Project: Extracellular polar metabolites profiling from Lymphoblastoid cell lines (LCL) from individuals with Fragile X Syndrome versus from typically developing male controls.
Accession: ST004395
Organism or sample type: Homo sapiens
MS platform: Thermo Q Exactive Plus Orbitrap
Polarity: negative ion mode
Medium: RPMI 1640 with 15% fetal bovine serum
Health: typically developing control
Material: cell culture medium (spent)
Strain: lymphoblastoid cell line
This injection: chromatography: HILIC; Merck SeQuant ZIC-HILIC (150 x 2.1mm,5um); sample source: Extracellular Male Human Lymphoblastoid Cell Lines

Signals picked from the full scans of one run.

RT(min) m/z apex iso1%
6.54 155.045 4.7e4 -
6.56 234.872 1.4e5 -
6.56 239.105 1.0e5 -
6.56 236.870 9.6e4 -
6.56 149.054 5.7e4 -
6.56 296.074 5.5e4 -
6.56 196.010 5.3e4 -
6.56 112.998 4.9e4 -
6.56 122.966 4.7e4 -
6.59 240.871 2.1e5 -
6.59 161.913 1.1e5 -
6.59 289.071 7.7e4 8
6.61 74.992 1.3e5 -
6.61 190.001 1.1e5 -
6.61 162.959 9.8e4 -
6.61 215.996 8.9e4 -
6.61 273.883 5.1e4 -
6.62 255.133 1.1e5 17
6.64 272.883 2.3e5 -
6.64 182.963 1.9e5 -
6.64 143.915 1.3e5 -
6.64 187.097 1.1e5 -
6.64 242.873 1.0e5 -
6.64 201.049 8.5e4 -
6.64 172.006 7.9e4 -
6.64 118.075 7.7e4 -
6.64 116.920 5.4e4 -
6.66 195.905 4.3e5 -
6.66 115.920 3.7e5 -
6.66 238.870 1.5e5 -
6.66 237.871 1.4e5 -
6.66 157.086 1.2e5 -
6.66 117.068 6.2e4 -
6.66 228.932 5.1e4 -
6.66 117.054 5.0e4 -
6.66 140.071 4.7e4 -
6.66 164.115 4.7e4 -
6.68 117.019 1.0e5 -
6.68 89.020 7.7e4 -
6.68 135.894 6.5e4 -
6.71 121.051 4.4e5 -
6.71 218.068 5.9e4 -
6.71 144.019 5.0e4 -
6.73 85.998 1.3e5 -
6.73 185.154 9.2e4 -
6.73 116.076 5.7e4 -
6.73 122.975 5.0e4 -
6.73 80.010 4.7e4 -
6.78 172.957 2.2e5 -
6.78 573.116 8.0e4 28
6.78 308.013 4.6e4 -
6.80 154.946 8.7e4 -
6.80 184.960 7.7e4 -
6.80 182.046 7.1e4 -
6.80 172.046 7.0e4 -
6.80 114.050 6.8e4 -
6.80 132.922 6.1e4 -
6.80 131.043 5.5e4 -
6.80 101.932 5.3e4 -
6.80 187.073 5.2e4 -
6.83 192.911 1.5e5 -
6.83 169.051 1.2e5 -
6.83 147.030 8.0e4 -
6.83 205.072 7.6e4 -
6.83 103.998 5.7e4 -
6.83 218.104 5.4e4 -
6.85 115.919 3.6e5 -
6.85 140.071 5.9e4 -
6.85 201.124 5.6e4 -
6.87 149.044 4.6e5 -
6.87 100.932 3.9e5 -
6.87 333.012 1.2e5 -
6.87 173.056 1.0e5 -
6.87 332.135 1.0e5 -
6.87 169.097 9.7e4 -
6.87 391.155 9.5e4 -
6.87 351.050 6.5e4 -
6.87 155.045 6.2e4 -
6.87 319.985 5.4e4 -
6.88 249.981 2.8e5 -
6.88 265.074 1.7e5 7
6.90 236.002 4.6e5 -
6.90 217.991 4.5e5 -
6.90 311.116 4.3e5 11
6.90 276.983 3.4e5 12
6.90 279.992 1.7e5 14
6.90 255.035 1.3e5 -
6.90 310.119 1.1e5 -
6.90 187.108 7.5e4 -
6.90 233.983 5.7e4 -
6.90 107.049 5.6e4 -
6.90 354.960 5.6e4 17
6.90 264.077 5.1e4 -
6.90 384.126 1.9e5 -
6.90 405.105 1.5e5 -
6.92 136.050 4.6e5 -
6.92 300.040 2.7e5 12
6.92 170.996 1.6e5 -
6.92 163.039 1.4e5 -
6.92 117.020 1.3e5 -
6.92 94.003 1.2e5 -
6.92 110.043 7.7e4 -
6.92 586.181 6.3e4 33
6.92 275.987 6.2e4 -
6.92 136.014 5.9e4 -
6.92 165.018 5.8e4 -
6.92 237.002 4.8e4 -
6.93 309.100 5.7e4 -
6.95 168.077 4.8e5 -
6.95 135.044 2.6e5 -
6.95 354.032 1.5e5 14
6.95 196.903 1.1e5 -
6.95 253.997 9.2e4 -
6.95 170.046 7.4e4 -
6.95 156.077 7.2e4 -
6.95 154.061 7.1e4 -
6.95 251.986 6.9e4 -
6.95 399.097 6.1e4 17
6.95 253.093 5.3e4 -
6.95 158.054 4.6e4 -
6.95 417.061 5.4e4 19
6.97 283.069 1.2e5 9
6.97 134.060 9.1e4 -
6.97 119.049 8.1e4 -
6.97 150.055 5.1e4 -
6.97 253.055 4.7e4 -
6.99 220.007 3.1e5 -
6.99 295.084 3.0e5 11
6.99 242.041 1.1e5 -
6.99 294.088 8.5e4 -
7.00 338.114 1.3e5 -
7.02 339.110 4.6e5 13
7.02 136.032 3.3e5 -
7.02 360.130 1.6e5 17
7.02 89.026 7.3e4 -
7.02 116.034 6.9e4 -
7.02 118.932 6.2e4 -
7.02 140.045 6.2e4 -
7.02 109.076 5.9e4 -
7.02 138.019 5.7e4 -
7.02 239.003 5.4e4 -
7.02 220.083 5.1e4 -
7.04 135.044 3.2e5 -
7.04 182.046 8.3e4 -
7.04 361.008 5.8e4 13
7.04 136.039 5.3e4 -
7.04 80.010 4.7e4 -
7.07 166.053 4.2e5 -
7.07 114.933 3.1e5 -
7.09 74.992 1.4e5 -
7.09 91.930 6.6e4 -
7.09 243.055 5.6e4 -
7.09 219.175 5.3e4 -
7.09 261.978 5.4e4 -
7.11 118.926 1.7e5 -
7.11 132.029 1.3e5 -
7.11 242.960 1.0e5 -
7.11 105.988 1.0e5 -
7.11 189.041 5.2e4 -
7.11 218.068 4.8e4 -
7.14 75.007 4.3e5 -
7.14 121.051 4.0e5 -
7.14 315.094 1.8e5 -
7.14 162.030 7.5e4 -
7.14 169.051 7.3e4 -
7.14 302.007 6.1e4 -
7.14 253.121 4.7e4 -
7.14 322.083 4.3e5 -
7.16 82.953 8.8e4 -
7.16 300.009 7.5e4 -
7.16 234.955 5.7e4 -
7.16 189.002 4.7e4 -
7.19 342.120 1.3e5 18
7.19 153.016 1.2e5 -
7.19 304.978 9.1e4 12
7.19 200.067 6.2e4 -
7.19 172.954 5.1e4 -
7.21 142.916 1.9e5 -
7.21 181.841 1.6e5 -
7.21 134.887 1.4e5 -
7.21 87.044 1.4e5 -
7.21 256.059 8.2e4 -
7.21 255.822 5.8e4 -
7.21 231.006 4.6e4 -
7.23 179.843 1.6e5 -
7.23 185.111 9.3e4 -
7.23 257.819 7.0e4 -
7.23 99.044 6.1e4 -
7.23 176.849 5.9e4 -
7.23 134.060 5.1e4 -
7.24 266.946 1.8e5 -
7.26 134.888 2.2e5 -
7.26 140.918 1.6e5 -
7.26 154.086 8.8e4 -
7.26 77.968 8.6e4 -
7.26 110.999 5.8e4 -
7.26 279.053 5.7e4 -
7.26 151.039 5.6e4 -
7.28 73.028 2.1e5 -
7.28 141.018 1.9e5 -
7.28 178.814 1.9e5 -
7.28 72.992 1.2e5 -
7.28 224.979 1.2e5 -
7.28 176.816 1.0e5 -
7.28 139.003 8.8e4 -
7.28 134.943 8.0e4 -
7.28 447.032 6.4e4 -
7.28 137.023 6.1e4 -
7.28 262.984 5.1e4 -
7.31 99.007 3.4e5 -
7.31 129.018 3.0e5 -
7.31 134.899 2.8e5 -
7.31 83.012 2.7e5 -
7.31 159.029 2.6e5 -
7.31 111.007 2.5e5 -
7.31 97.028 2.4e5 -
7.31 205.035 1.1e5 -
7.31 138.895 9.2e4 -
7.31 207.051 7.4e4 -
7.31 257.732 6.7e4 -
7.31 270.927 6.1e4 -
7.31 331.176 5.9e4 -
7.31 124.039 5.8e4 -
7.31 484.000 5.0e4 -
7.31 357.032 4.6e4 -
7.31 487.000 6.0e4 13
7.31 268.929 5.4e4 -
7.33 108.019 2.6e5 -
7.33 187.062 2.3e5 -
7.33 146.035 2.1e5 -
7.33 182.031 1.8e5 -
7.33 166.061 1.6e5 -
7.33 297.687 1.5e5 -
7.33 203.093 1.3e5 -
7.33 164.046 1.2e5 -
7.33 160.062 1.2e5 -
7.33 199.062 1.1e5 -
7.33 185.082 1.1e5 -
7.33 297.887 1.1e5 -
7.33 108.055 1.1e5 -
7.33 178.061 1.1e5 -
7.33 152.871 1.0e5 -
7.33 174.066 9.5e4 -
7.33 146.054 9.3e4 -
7.33 176.046 8.9e4 -
7.33 211.073 8.5e4 -
7.33 104.024 7.5e4 -
7.33 123.008 6.5e4 -
7.33 193.035 6.4e4 -
7.33 271.095 6.2e4 -
7.33 158.035 5.6e4 -
7.33 471.012 5.2e4 -
7.33 302.885 4.9e4 -
7.33 298.886 2.6e5 -
7.33 292.888 2.1e5 -
7.35 290.088 4.7e5 13
7.35 138.889 4.3e5 -
7.35 296.885 2.4e5 -
7.35 245.114 2.1e5 -
7.35 295.887 1.9e5 -
7.35 114.018 1.9e5 -
7.35 294.886 1.4e5 -
7.35 299.685 1.3e5 -
7.35 94.003 1.2e5 -
7.35 300.889 1.1e5 -
7.35 164.038 9.8e4 -
7.35 234.797 9.2e4 -
7.35 238.796 8.8e4 -
7.35 97.057 8.0e4 -
7.35 296.689 6.6e4 -
7.35 180.812 6.4e4 -
7.35 260.944 4.8e4 -
7.36 253.737 2.9e5 -
7.36 233.799 1.1e5 -
7.36 300.937 4.8e4 -
7.38 340.911 4.6e5 -
7.38 246.947 4.4e5 8
7.38 341.913 3.0e5 -
7.38 102.055 2.8e5 -
7.38 255.735 2.2e5 -
7.38 199.018 1.3e5 -
7.38 124.014 1.1e5 -
7.38 250.741 1.1e5 -
7.38 144.029 9.1e4 -
7.38 157.862 8.5e4 -
7.38 146.081 7.9e4 -
7.38 306.936 7.6e4 -
7.38 236.804 6.7e4 -
7.38 449.030 6.5e4 -
7.38 117.055 6.3e4 -
7.38 232.798 5.0e4 -
7.38 326.896 5.0e4 -
7.38 258.099 4.6e4 -
7.38 252.739 2.2e5 -
7.38 344.914 1.7e5 6
7.38 254.737 1.6e5 -
7.38 298.687 5.1e4 -
7.40 339.913 4.4e5 -
7.40 168.017 3.9e5 -
7.40 336.914 3.8e5 6
7.40 197.022 2.8e5 -
7.40 251.739 1.7e5 -
7.40 143.070 1.0e5 -
7.40 256.733 9.7e4 -
7.40 232.801 9.6e4 -
7.40 303.936 9.1e4 -
7.40 213.781 7.0e4 -
7.40 78.965 6.9e4 -
7.40 325.897 5.3e4 -
7.40 470.083 4.7e4 -
7.42 207.789 4.5e5 -
7.42 211.784 3.8e5 -
7.42 136.876 3.5e5 -
7.42 212.782 3.1e5 -
7.42 353.090 8.9e4 12
7.42 158.046 8.9e4 -
7.42 343.910 8.6e4 -
7.42 232.084 8.3e4 -
7.42 205.052 8.1e4 -
7.42 204.088 7.7e4 -
7.42 346.912 7.4e4 -
7.42 290.991 7.1e4 -
7.42 328.897 6.4e4 -
7.42 156.865 6.3e4 -
7.42 135.019 6.0e4 -
7.42 230.068 5.4e4 -
7.42 254.883 5.4e4 -
7.42 304.935 5.4e4 -
7.42 270.111 4.8e4 -
7.42 277.074 4.6e4 -
7.43 362.956 1.3e5 33
7.43 284.031 4.9e4 -
7.45 319.007 4.4e5 19
7.45 282.034 3.4e5 -
7.45 174.838 2.9e5 -
7.45 361.007 2.8e5 11
7.45 184.822 1.8e5 -
7.45 318.010 1.6e5 -
7.45 176.836 1.6e5 -
7.45 183.015 1.2e5 -
7.45 471.079 9.9e4 19
7.45 195.905 8.3e4 -
7.45 235.800 7.4e4 -
7.45 288.993 5.8e4 -
7.45 361.960 4.9e4 -
7.45 360.011 4.9e4 -
7.47 182.824 3.6e5 -
7.47 260.998 2.3e5 -
7.47 180.826 2.2e5 -
7.47 160.841 2.1e5 -
7.47 172.841 2.0e5 -
7.47 134.889 1.9e5 -
7.47 325.095 7.3e4 -
7.47 397.116 6.4e4 -
7.47 97.972 6.2e4 -
7.47 191.019 5.6e4 -
7.47 259.119 5.4e4 -
7.47 293.055 4.7e4 -
7.48 370.125 8.7e4 -
7.50 262.996 2.4e5 -
7.50 85.998 1.0e5 -
7.50 105.988 7.3e4 -
7.50 196.833 6.9e4 -
7.52 208.934 4.5e5 -
7.52 180.855 1.8e5 -
7.52 184.858 1.2e5 -
7.52 198.954 1.1e5 -
7.52 292.892 9.2e4 -
7.52 366.969 5.4e4 -
7.54 193.013 4.0e5 -
7.54 134.883 3.5e5 -
7.54 179.859 2.5e5 -
7.54 288.909 2.3e5 -
7.54 140.871 2.0e5 -
7.54 179.856 1.6e5 -
7.54 346.930 1.4e5 5
7.54 195.010 1.3e5 -
7.54 110.925 1.3e5 -
7.54 100.925 1.3e5 -
7.54 236.963 1.1e5 -
7.54 158.033 1.1e5 -
7.54 362.027 8.9e4 -
7.54 154.061 7.6e4 -
7.54 313.041 6.3e4 -
7.54 266.039 6.1e4 -
7.54 288.877 6.0e4 -
7.54 128.071 5.8e4 -
7.54 330.919 5.7e4 13
7.54 270.899 4.9e4 -
7.54 312.909 4.7e4 25
7.54 223.028 4.6e4 -
7.57 97.003 3.4e5 -
7.57 146.862 3.3e5 -
7.57 145.061 2.1e5 -
7.57 78.958 1.1e5 -
7.57 230.061 1.0e5 -
7.57 310.902 1.0e5 -
7.57 140.009 1.0e5 -
7.57 346.891 9.5e4 -
7.57 140.045 9.5e4 -
